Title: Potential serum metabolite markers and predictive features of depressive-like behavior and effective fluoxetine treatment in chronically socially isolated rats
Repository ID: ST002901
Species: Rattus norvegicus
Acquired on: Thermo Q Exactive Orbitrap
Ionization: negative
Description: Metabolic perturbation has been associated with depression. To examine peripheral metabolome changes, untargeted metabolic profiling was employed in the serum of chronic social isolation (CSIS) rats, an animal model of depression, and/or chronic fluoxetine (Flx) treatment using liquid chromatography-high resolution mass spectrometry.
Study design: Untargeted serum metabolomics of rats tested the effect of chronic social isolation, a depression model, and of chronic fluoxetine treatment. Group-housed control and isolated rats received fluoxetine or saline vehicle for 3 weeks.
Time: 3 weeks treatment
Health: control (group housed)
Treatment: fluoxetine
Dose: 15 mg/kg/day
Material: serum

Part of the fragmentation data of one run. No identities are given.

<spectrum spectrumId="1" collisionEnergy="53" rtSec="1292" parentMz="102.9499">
<mz>50.061 59.014 73.030 84.991</mz>
<I>20.9 100.0 59.8 27.4</I>
</spectrum>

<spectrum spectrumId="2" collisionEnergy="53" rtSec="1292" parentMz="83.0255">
<mz>51.749 65.008 71.852 75.838 83.026</mz>
<I>40.9 70.0 46.8 45.7 100.0</I>
</spectrum>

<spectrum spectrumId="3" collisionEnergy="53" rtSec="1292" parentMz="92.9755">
<mz>54.846 64.159 66.813 67.114 70.666 73.553 89.460</mz>
<I>74.8 81.2 76.9 87.8 79.5 78.6 100.0</I>
</spectrum>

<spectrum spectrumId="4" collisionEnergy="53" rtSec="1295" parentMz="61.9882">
<mz>61.988</mz>
<I>100.0</I>
</spectrum>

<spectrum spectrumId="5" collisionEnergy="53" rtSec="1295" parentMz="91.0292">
<mz>51.768 53.311 91.030</mz>
<I>28.8 25.0 100.0</I>
</spectrum>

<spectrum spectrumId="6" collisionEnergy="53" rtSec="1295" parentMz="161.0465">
<mz>58.240 74.688 146.248</mz>
<I>80.3 84.5 100.0</I>
</spectrum>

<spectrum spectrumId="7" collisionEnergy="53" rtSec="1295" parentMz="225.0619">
<mz>56.126 63.041 75.133 77.805 88.785 103.653 104.029 126.922 134.236 169.625</mz>
<I>74.3 90.2 83.5 75.3 74.8 75.4 83.7 95.0 100.0 87.5</I>
</spectrum>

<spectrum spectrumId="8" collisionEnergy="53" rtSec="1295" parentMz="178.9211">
<mz>51.185 53.493 57.729 63.849 71.897 102.713 124.022</mz>
<I>72.1 75.0 75.7 83.9 81.6 100.0 83.3</I>
</spectrum>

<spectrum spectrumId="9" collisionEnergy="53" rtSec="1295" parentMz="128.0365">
<mz>65.986 72.968 91.973 128.037</mz>
<I>66.4 75.1 87.5 100.0</I>
</spectrum>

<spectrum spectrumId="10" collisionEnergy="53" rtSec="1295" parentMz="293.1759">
<mz>59.966 98.966 99.107 133.142 148.054 271.194</mz>
<I>73.4 80.3 79.3 100.0 95.9 92.8</I>
</spectrum>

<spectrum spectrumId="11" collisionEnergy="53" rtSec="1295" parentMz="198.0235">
<mz>65.022 129.463 133.041 198.024</mz>
<I>60.7 69.2 67.2 100.0</I>
</spectrum>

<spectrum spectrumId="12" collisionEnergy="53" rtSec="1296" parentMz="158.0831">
<mz>51.482 55.673 57.975 59.637</mz>
<I>18.8 19.2 100.0 19.1</I>
</spectrum>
